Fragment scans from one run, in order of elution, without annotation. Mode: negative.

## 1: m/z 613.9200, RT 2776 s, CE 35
<mzs>261.035 322.063 341.927 468.226 471.277 520.021 537.563 548.982 568.319 569.723 595.290 596.123 596.915 605.498</mzs>
<intensities>12 16 13 15 32 9 20 18 19 13 100 16 16 80</intensities>

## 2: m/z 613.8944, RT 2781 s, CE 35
<mzs>301.188 375.260 470.241 482.856 483.983 525.909 530.031 533.144 572.177 576.658 578.380 590.974 592.033 595.273</mzs>
<intensities>98 33 36 48 60 100 24 28 69 42 72 81 54 42</intensities>

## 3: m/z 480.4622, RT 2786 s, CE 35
<mzs>329.947 352.121 383.343 393.666 412.238 421.809 434.044 435.188 436.125 444.105 450.100 453.221 462.513 463.214</mzs>
<intensities>18 18 47 37 22 16 61 89 100 20 21 32 21 16</intensities>

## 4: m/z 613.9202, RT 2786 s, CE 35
<mzs>273.109 284.155 311.352 313.141 410.037 487.820 525.863 546.253 567.606 570.351 578.551 590.634 595.377 596.560</mzs>
<intensities>8 15 11 20 10 8 21 17 49 8 60 100 11 35</intensities>

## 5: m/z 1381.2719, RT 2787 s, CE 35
<mzs>1358.291</mzs>
<intensities>100</intensities>

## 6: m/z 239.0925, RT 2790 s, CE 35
<mzs>126.955 177.082 178.967 182.844 193.171 195.050 196.173 197.212 211.068 212.266 221.064 221.858 223.064 235.132</mzs>
<intensities>6 4 8 4 37 92 5 7 100 4 41 4 90 4</intensities>

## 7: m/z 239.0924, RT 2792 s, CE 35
<mzs>87.003 111.097 151.087 166.889 171.051 176.786 181.149 193.192 195.128 211.056 219.203 221.022 221.876 223.173</mzs>
<intensities>21 10 5 7 18 6 7 24 81 61 6 42 10 100</intensities>

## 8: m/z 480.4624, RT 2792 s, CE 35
<mzs>275.734 335.781 399.166 406.047 417.701 419.418 435.040 436.928 442.211 444.442 449.794 461.299 461.999 462.827</mzs>
<intensities>32 13 19 38 17 18 39 45 40 23 24 13 100 35</intensities>

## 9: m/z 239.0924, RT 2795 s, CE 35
<mzs>97.134 151.024 177.222 180.081 195.077 211.024 221.032 223.131 225.103</mzs>
<intensities>3 25 5 11 88 100 49 57 6</intensities>

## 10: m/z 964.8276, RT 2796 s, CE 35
<mzs>895.225 932.747 942.285</mzs>
<intensities>35 25 100</intensities>

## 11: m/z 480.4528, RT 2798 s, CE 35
<mzs>219.107 219.999 291.047 374.897 387.474 406.871 412.056 433.736 434.655 436.117 437.359 444.108 449.423 462.038</mzs>
<intensities>11 14 11 27 18 18 16 12 28 21 17 41 18 100</intensities>

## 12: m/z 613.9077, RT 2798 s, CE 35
<mzs>343.143 360.292 472.032 498.385 540.170 545.621 546.514 552.039 559.623 567.531 569.719 589.787 595.631 598.478</mzs>
<intensities>26 49 21 40 33 34 37 40 71 97 12 28 100 56</intensities>

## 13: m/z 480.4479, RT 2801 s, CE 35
<mzs>281.053 328.986 331.073 393.341 394.059 413.297 418.216 433.943 435.909 441.901 452.919 462.055 462.755 471.406</mzs>
<intensities>28 48 30 21 51 65 31 34 100 52 49 40 81 78</intensities>

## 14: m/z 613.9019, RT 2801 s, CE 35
<mzs>323.328 477.491 518.203 525.620 534.268 545.279 567.657 568.301 569.582 575.653 595.287 596.580 608.848 613.904</mzs>
<intensities>18 39 41 23 11 15 69 13 20 29 14 14 24 100</intensities>

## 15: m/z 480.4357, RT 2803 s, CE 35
<mzs>311.158 332.130 333.296 369.040 376.776 380.080 412.812 418.972 433.743 435.030 436.889 444.103 453.076 463.247</mzs>
<intensities>33 38 42 25 27 18 19 19 21 42 62 27 18 100</intensities>

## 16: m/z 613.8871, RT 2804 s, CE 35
<mzs>421.901 471.046 500.248 512.892 523.362 527.992 530.101 550.899 551.852 556.320 557.677 567.501 590.722 595.721</mzs>
<intensities>45 53 57 46 27 26 24 26 49 39 96 82 51 100</intensities>

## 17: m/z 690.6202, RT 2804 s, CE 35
<mzs>567.184 581.960 599.784 600.876 621.717 642.279 644.127 645.123 646.949 658.731 663.060 672.287 673.266 674.756</mzs>
<intensities>49 40 20 23 23 91 100 47 49 28 77 55 59 23</intensities>

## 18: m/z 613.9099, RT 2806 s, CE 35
<mzs>473.748 534.252 552.665 567.077 567.752 569.954 570.999 572.714 576.096 578.083 585.662 590.626 598.382 605.171</mzs>
<intensities>56 24 100 96 100 61 22 17 30 95 23 47 35 69</intensities>

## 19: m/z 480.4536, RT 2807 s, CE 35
<mzs>256.109 327.836 375.171 406.733 421.068 430.062 434.066 435.111 435.903 436.813 445.154 459.768 462.320 462.988</mzs>
<intensities>20 25 28 24 52 17 100 49 68 19 38 19 92 80</intensities>

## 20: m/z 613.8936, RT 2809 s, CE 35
<mzs>325.053 358.140 481.491 510.438 525.443 541.230 542.282 546.148 567.750 570.062 592.771 596.384</mzs>
<intensities>25 38 16 27 23 30 26 100 61 29 96 20</intensities>

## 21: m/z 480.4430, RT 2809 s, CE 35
<mzs>219.769 222.240 345.187 412.053 416.815 434.098 436.108 445.472 457.366 462.020 462.830 471.030 472.030 473.834</mzs>
<intensities>41 15 15 25 17 94 75 18 37 34 100 16 28 48</intensities>

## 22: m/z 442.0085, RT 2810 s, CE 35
<mzs>226.833 273.284 294.301 324.793 339.250 351.422 360.240 395.159 396.226 397.148 398.086 423.242 425.331 427.013</mzs>
<intensities>22 22 22 27 24 29 31 69 31 67 100 87 38 20</intensities>

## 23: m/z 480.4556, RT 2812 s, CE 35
<mzs>359.315 407.239 409.197 413.224 418.115 420.174 421.503 434.136 434.987 436.163 440.997 461.566 462.972 470.993</mzs>
<intensities>21 16 14 19 10 8 15 100 41 42 11 27 47 29</intensities>

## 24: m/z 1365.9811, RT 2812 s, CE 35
<mzs>1106.042 1205.922 1305.641</mzs>
<intensities>14 100 11</intensities>

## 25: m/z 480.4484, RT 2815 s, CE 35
<mzs>223.874 332.094 384.251 395.813 412.484 420.130 422.486 433.875 438.784 451.973 456.876 461.253 462.165 462.915</mzs>
<intensities>20 22 42 28 38 24 60 97 39 33 31 67 98 100</intensities>

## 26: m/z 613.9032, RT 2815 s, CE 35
<mzs>331.105 391.289 451.476 471.924 545.823 550.159 551.873 554.555 557.916 567.795 569.232 586.661 591.147 595.499</mzs>
<intensities>40 34 35 10 21 20 16 40 16 100 63 27 12 51</intensities>

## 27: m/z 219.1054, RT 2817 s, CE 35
<mzs>175.025 201.160</mzs>
<intensities>8 100</intensities>

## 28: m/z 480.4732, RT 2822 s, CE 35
<mzs>281.144 288.337 331.031 363.216 376.252 412.147 421.246 426.142 435.117 435.960 444.134 448.870 452.250 462.290</mzs>
<intensities>12 9 8 10 13 10 38 21 100 36 12 9 26 29</intensities>

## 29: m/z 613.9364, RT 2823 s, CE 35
<mzs>241.114 407.013 415.894 469.274 507.611 540.409 558.707 567.065 568.010 569.677 582.451 591.193 595.972 604.977</mzs>
<intensities>5 11 39 9 5 7 7 17 12 14 18 12 83 100</intensities>

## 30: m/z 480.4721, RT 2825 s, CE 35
<mzs>219.161 280.944 312.064 318.100 389.405 393.360 408.972 434.068 435.675 437.171 458.233 460.948 461.997 463.138</mzs>
<intensities>39 47 21 19 29 25 19 42 63 25 34 16 100 28</intensities>

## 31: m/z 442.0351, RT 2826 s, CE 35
<mzs>206.158 293.754 298.082 307.878 322.238 375.981 379.111 380.400 395.259 396.198 421.962 423.145 423.974 424.812</mzs>
<intensities>16 32 21 23 30 18 85 28 100 42 36 27 32 33</intensities>

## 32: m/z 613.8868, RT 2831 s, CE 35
<mzs>310.946 481.398 491.248 530.005 546.219 551.844 567.907 572.077 578.329 594.342 595.731 598.574 608.276</mzs>
<intensities>18 32 46 69 31 26 23 39 39 23 100 39 30</intensities>

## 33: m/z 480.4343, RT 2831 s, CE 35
<mzs>281.132 369.233 382.430 410.320 434.101 434.875 437.238 441.061 444.998 450.344 454.864 457.194 462.041 463.238</mzs>
<intensities>11 11 9 16 100 16 12 14 9 13 9 28 17 20</intensities>

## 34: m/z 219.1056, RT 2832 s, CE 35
<mzs>175.024 201.107</mzs>
<intensities>6 100</intensities>

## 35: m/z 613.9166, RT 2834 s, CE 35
<mzs>482.251 484.468 567.906 569.065 569.904 573.960 578.102 583.416 591.175 595.731 596.537 605.243</mzs>
<intensities>10 99 43 9 17 30 24 66 36 45 12 100</intensities>

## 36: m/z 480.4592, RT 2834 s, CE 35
<mzs>224.194 281.092 312.168 321.315 384.240 396.052 434.005 434.728 435.860 437.289 461.268 462.457 463.185 471.789</mzs>
<intensities>16 28 21 24 47 25 44 18 34 52 100 27 32 25</intensities>

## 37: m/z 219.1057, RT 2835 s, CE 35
<mzs>175.109 201.034 201.997 203.058</mzs>
<intensities>10 100 3 4</intensities>

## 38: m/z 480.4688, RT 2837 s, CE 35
<mzs>169.046 359.240 373.193 391.850 397.156 433.801 435.005 435.799 437.379 440.081 442.494 444.985 463.192 470.834</mzs>
<intensities>26 16 22 18 22 55 42 26 17 22 15 27 100 48</intensities>

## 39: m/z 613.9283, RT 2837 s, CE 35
<mzs>279.047 314.767 406.846 517.118 522.105 551.694 567.782 568.581 577.887 591.162 595.382 596.165 599.646</mzs>
<intensities>15 28 28 15 17 16 100 18 48 29 58 64 14</intensities>

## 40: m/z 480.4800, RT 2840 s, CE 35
<mzs>280.917 382.129 390.329 391.035 406.260 408.067 417.679 429.388 433.915 434.661 454.075 461.178 461.841 463.338</mzs>
<intensities>57 26 54 25 47 37 32 65 100 20 29 83 32 20</intensities>

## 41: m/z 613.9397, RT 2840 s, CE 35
<mzs>357.219 406.422 416.209 513.206 518.070 521.680 524.239 556.320 568.910 569.527 590.923 595.794 599.021 604.284</mzs>
<intensities>20 70 22 40 21 26 24 36 73 18 100 51 28 74</intensities>

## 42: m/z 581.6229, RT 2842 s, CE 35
<mzs>415.155 466.057 485.289 489.046 497.344 499.358 515.841 518.258 524.850 536.059 537.634 558.784 561.184 563.712</mzs>
<intensities>39 75 42 51 53 93 41 100 63 41 50 46 82 40</intensities>

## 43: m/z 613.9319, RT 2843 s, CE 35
<mzs>318.137 466.434 481.384 486.817 567.477 568.519 569.243 571.222 576.139 577.304 581.144 583.980 595.928 604.840</mzs>
<intensities>28 45 84 47 41 71 57 25 34 68 52 23 79 100</intensities>

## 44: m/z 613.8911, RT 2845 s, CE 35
<mzs>458.392 464.535 482.039 515.832 520.989 523.811 526.352 545.163 569.178 583.392 595.669</mzs>
<intensities>45 16 52 13 21 45 21 15 31 88 100</intensities>

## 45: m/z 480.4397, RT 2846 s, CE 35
<mzs>220.013 256.137 331.130 390.163 409.221 412.705 416.438 434.120 435.004 436.942 439.795 445.158 462.000 462.855</mzs>
<intensities>14 17 20 17 13 16 33 73 63 69 19 25 100 42</intensities>

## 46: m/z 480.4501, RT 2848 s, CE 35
<mzs>258.182 280.992 309.966 358.087 412.085 421.153 431.695 434.203 436.261 437.022 457.906 461.825 462.922 471.047</mzs>
<intensities>37 49 44 48 45 45 34 97 34 81 100 59 77 62</intensities>

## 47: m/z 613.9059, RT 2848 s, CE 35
<mzs>425.165 429.366 471.039 491.032 551.376 552.487 561.339 567.942 568.913 570.363 590.567 593.452 596.149 605.828</mzs>
<intensities>25 25 52 33 37 80 57 87 24 84 48 23 100 63</intensities>

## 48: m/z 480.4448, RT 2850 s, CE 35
<mzs>269.047 331.699 389.978 407.955 417.284 434.197 436.090 439.202 441.258 444.106 457.297 462.196 462.913 471.290</mzs>
<intensities>14 14 53 22 37 21 66 28 29 70 51 100 71 24</intensities>

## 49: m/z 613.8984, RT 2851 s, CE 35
<mzs>358.925 367.396 427.281 468.454 469.175 530.370 558.025 567.326 568.019 569.096 570.227 590.604 591.622 595.752</mzs>
<intensities>13 70 11 31 29 33 11 31 27 16 61 37 25 100</intensities>

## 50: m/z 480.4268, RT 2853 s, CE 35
<mzs>227.806 280.852 331.076 406.268 419.092 434.196 435.397 436.053 436.935 450.344 461.928 463.328 466.046 471.534</mzs>
<intensities>43 40 42 31 13 100 51 37 15 17 42 14 38 13</intensities>

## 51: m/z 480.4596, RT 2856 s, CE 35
<mzs>169.054 311.809 326.669 331.266 333.867 345.061 397.268 406.146 418.004 421.262 434.030 435.143 437.120 460.958</mzs>
<intensities>51 68 34 39 28 44 40 36 46 32 100 30 80 35</intensities>

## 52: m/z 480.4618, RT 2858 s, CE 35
<mzs>293.347 332.028 363.256 364.371 416.927 418.445 434.193 434.946 435.945 443.978 461.789 462.457 463.241 478.216</mzs>
<intensities>17 40 24 27 19 17 37 29 38 33 63 100 25 36</intensities>

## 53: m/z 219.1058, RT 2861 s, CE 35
<mzs>175.082 201.042</mzs>
<intensities>6 100</intensities>

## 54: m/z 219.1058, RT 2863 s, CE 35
<mzs>174.988 201.081 202.983</mzs>
<intensities>6 100 4</intensities>

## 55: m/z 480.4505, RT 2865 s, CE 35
<mzs>263.017 319.197 386.121 400.357 412.045 420.347 434.195 436.033 443.859 445.091 460.272 461.753 466.072 471.055</mzs>
<intensities>48 25 35 40 30 27 76 97 47 33 100 96 35 46</intensities>

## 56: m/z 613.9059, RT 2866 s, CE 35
<mzs>278.342 331.274 431.138 452.960 492.258 566.852 568.146 570.739 592.537 595.912 605.264</mzs>
<intensities>14 37 27 24 30 17 100 66 23 21 76</intensities>

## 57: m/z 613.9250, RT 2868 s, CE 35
<mzs>311.273 344.120 495.361 534.379 549.494 568.051 569.639 570.558 591.615 593.936 595.596 596.468 604.352 605.090</mzs>
<intensities>23 20 37 100 20 28 22 26 83 60 26 38 88 65</intensities>

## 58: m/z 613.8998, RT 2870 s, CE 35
<mzs>259.316 263.152 425.350 468.033 525.992 567.893 577.259 586.326 591.341 599.665 604.784</mzs>
<intensities>16 8 24 11 12 100 28 18 52 11 27</intensities>

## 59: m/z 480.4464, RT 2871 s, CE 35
<mzs>281.194 303.026 330.881 386.024 411.668 422.909 433.755 435.386 436.202 443.052 452.044 459.858 461.878 478.855</mzs>
<intensities>15 13 28 14 29 14 92 86 21 34 13 16 100 12</intensities>

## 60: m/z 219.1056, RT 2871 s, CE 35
<mzs>175.015 201.097</mzs>
<intensities>6 100</intensities>

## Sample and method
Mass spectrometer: LTQ-FT (Thermo Fisher Scientific)
This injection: a blank or control run
Title: LC-MS analysis of parsley
